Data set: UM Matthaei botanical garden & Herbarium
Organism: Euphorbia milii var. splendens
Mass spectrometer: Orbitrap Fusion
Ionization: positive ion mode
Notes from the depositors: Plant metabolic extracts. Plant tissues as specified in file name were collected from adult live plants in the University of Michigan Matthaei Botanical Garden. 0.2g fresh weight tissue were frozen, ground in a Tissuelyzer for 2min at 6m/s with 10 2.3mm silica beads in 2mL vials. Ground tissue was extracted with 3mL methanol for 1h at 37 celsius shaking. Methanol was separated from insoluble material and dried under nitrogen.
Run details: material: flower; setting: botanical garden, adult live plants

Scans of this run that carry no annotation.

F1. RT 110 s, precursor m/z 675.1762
675.169	9
513.124	9
423.080	100
393.080	24
363.060	17
337.393	10
337.356	6
321.049	31
305.951	5
299.016	5
279.040	8
157.885	4
82.879	5

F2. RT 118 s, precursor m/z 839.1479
760.062	4
745.809	6
734.947	4
507.074	96
355.063	70
345.021	100
338.887	3
329.933	4
196.979	4
185.042	65
164.068	4
82.868	3
73.885	3

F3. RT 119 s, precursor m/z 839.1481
697.872	8
507.074	100
355.063	56
345.021	97
283.737	7
281.225	8
268.140	8
192.203	6
185.042	55

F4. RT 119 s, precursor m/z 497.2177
298.096	19
250.093	9
200.128	100
154.123	4
136.062	12

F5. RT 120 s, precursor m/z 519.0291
361.010	9
349.008	25
342.995	17
330.996	14
306.997	23
288.986	36
276.990	10
268.997	16
260.991	34
258.976	23
251.007	27
250.985	19
244.996	9
232.996	57
214.986	17
208.997	100
190.987	48
172.976	14

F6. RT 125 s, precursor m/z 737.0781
689.606	7
689.369	7
391.024	97
358.269	8
337.417	12
307.911	7
221.003	19
214.992	100
171.003	19
80.994	6
75.036	7
67.004	5

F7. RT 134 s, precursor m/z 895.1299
832.962	8
776.284	7
745.704	9
563.056	36
545.041	9
411.045	11
393.034	100
389.040	15
375.023	25
357.010	7
331.036	13
305.056	15
289.021	11
287.043	23
237.028	22
227.023	9
219.018	33
189.006	7

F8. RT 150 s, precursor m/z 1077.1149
555.030	15
471.006	25
421.028	19
403.017	100
391.017	48
385.006	44
373.006	24
349.006	34
342.997	88
333.013	16
330.997	50
324.987	22
323.005	31
315.003	19
287.006	40
275.007	26
251.008	19
232.997	42

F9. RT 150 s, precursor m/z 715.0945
646.201	3
418.338	3
399.041	3
387.040	11
369.042	100
348.907	3
337.278	3
337.237	6
337.201	3
336.304	3
325.042	5
307.033	3
271.030	3
199.021	59
193.011	27
181.011	10
177.008	3
146.959	3

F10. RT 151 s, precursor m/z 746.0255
411.974	5
399.972	100
393.958	7
381.965	19
375.948	7
355.986	6
337.971	49
319.961	51
309.979	6
301.971	6
283.961	9
259.961	15
249.887	4
131.874	4

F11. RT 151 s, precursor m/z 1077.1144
555.028	18
471.008	28
421.030	18
403.018	100
391.018	52
385.008	34
373.008	23
361.008	18
349.007	40
342.997	86
330.996	49
324.987	16
323.006	21
315.002	16
287.007	34
275.007	20
251.007	17
232.997	35

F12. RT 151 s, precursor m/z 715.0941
634.309	3
399.042	3
387.041	15
369.042	100
325.042	2
307.031	3
271.030	7
199.021	54
193.011	28
181.011	8

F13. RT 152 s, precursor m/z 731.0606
403.018	43
385.008	23
349.009	27
342.997	100
333.012	21
330.998	34
324.986	19
323.006	25
315.002	41
287.007	53
275.008	18
268.996	20
263.008	18
251.007	27
244.997	19
232.997	63
214.987	18
186.991	21

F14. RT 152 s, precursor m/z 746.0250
503.460	4
399.972	100
393.963	4
381.961	14
375.953	6
355.982	9
337.971	46
319.961	55
309.976	5
306.953	5
301.971	8
283.961	4
259.962	8
249.226	5
72.934	3

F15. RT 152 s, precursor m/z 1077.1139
555.025	16
471.008	26
421.026	17
403.018	100
391.017	54
385.007	35
373.007	27
349.007	33
342.997	94
330.997	45
324.986	15
323.007	24
318.996	23
315.001	20
287.008	30
275.006	23
251.008	15
232.997	42

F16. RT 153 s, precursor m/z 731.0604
403.018	38
385.006	24
361.009	19
349.007	22
342.997	100
333.012	27
330.995	35
324.987	24
323.007	31
318.998	18
315.001	34
287.006	55
275.007	25
268.997	17
263.007	18
232.997	48
214.986	20
186.992	18

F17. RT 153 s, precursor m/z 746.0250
399.972	100
381.961	11
337.972	37
337.251	12
337.216	10
335.954	8
319.960	41
303.318	7
234.939	7
138.951	5
106.919	6

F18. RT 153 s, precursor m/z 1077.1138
471.008	24
421.029	22
403.018	100
391.018	46
385.006	42
373.006	23
349.007	33
342.997	87
333.012	18
330.997	40
324.987	14
323.006	22
318.997	15
315.002	14
287.008	29
275.007	26
251.007	17
232.997	35

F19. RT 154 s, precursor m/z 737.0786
391.024	94
337.250	11
319.950	5
221.003	18
214.993	100
196.197	4
171.003	14
81.997	4
69.941	4

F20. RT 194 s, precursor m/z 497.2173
337.249	3
298.097	17
250.093	8
200.128	100
163.041	2
154.122	5
136.062	17

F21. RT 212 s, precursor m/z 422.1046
422.104	11
337.273	3
337.206	2
290.063	100
289.060	51
288.058	61
287.055	22

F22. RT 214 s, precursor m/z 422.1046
422.104	5
290.063	100
289.060	54
288.058	60
287.054	22

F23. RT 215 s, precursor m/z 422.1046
422.103	5
290.063	100
289.060	54
288.058	60
288.025	2
287.055	20

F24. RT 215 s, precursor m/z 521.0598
475.053	11
397.042	6
391.030	6
379.033	100
378.984	6
373.023	6
361.023	77
343.012	9
325.003	5
142.000	4
128.989	4
93.884	3
84.960	5
63.067	3

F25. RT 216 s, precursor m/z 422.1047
422.105	13
290.063	100
289.060	56
288.058	66
287.055	21

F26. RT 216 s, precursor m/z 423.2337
423.234	28
379.247	2
350.218	70
332.208	100
293.125	3
291.066	13
290.064	7
289.060	14
288.061	4
287.054	2
249.135	4
237.158	2
237.134	39
221.140	5
209.140	13
164.118	3
110.072	16

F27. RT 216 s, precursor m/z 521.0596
475.054	9
415.030	6
397.044	5
379.079	8
379.034	100
361.022	98
343.015	14
207.245	5
118.036	5

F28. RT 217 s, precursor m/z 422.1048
422.105	13
290.063	100
289.060	56
288.058	62
288.026	2
287.055	20

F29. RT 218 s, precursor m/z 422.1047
422.110	2
408.434	3
290.063	100
289.092	3
289.060	54
288.087	4
288.058	54
287.055	18
207.138	3
189.128	3
114.955	2

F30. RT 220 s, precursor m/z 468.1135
337.269	5
337.232	3
298.091	11
280.081	29
154.050	33
154.022	8
153.018	14
136.039	100
127.039	3
109.029	5
97.029	4
81.034	3
73.903	3
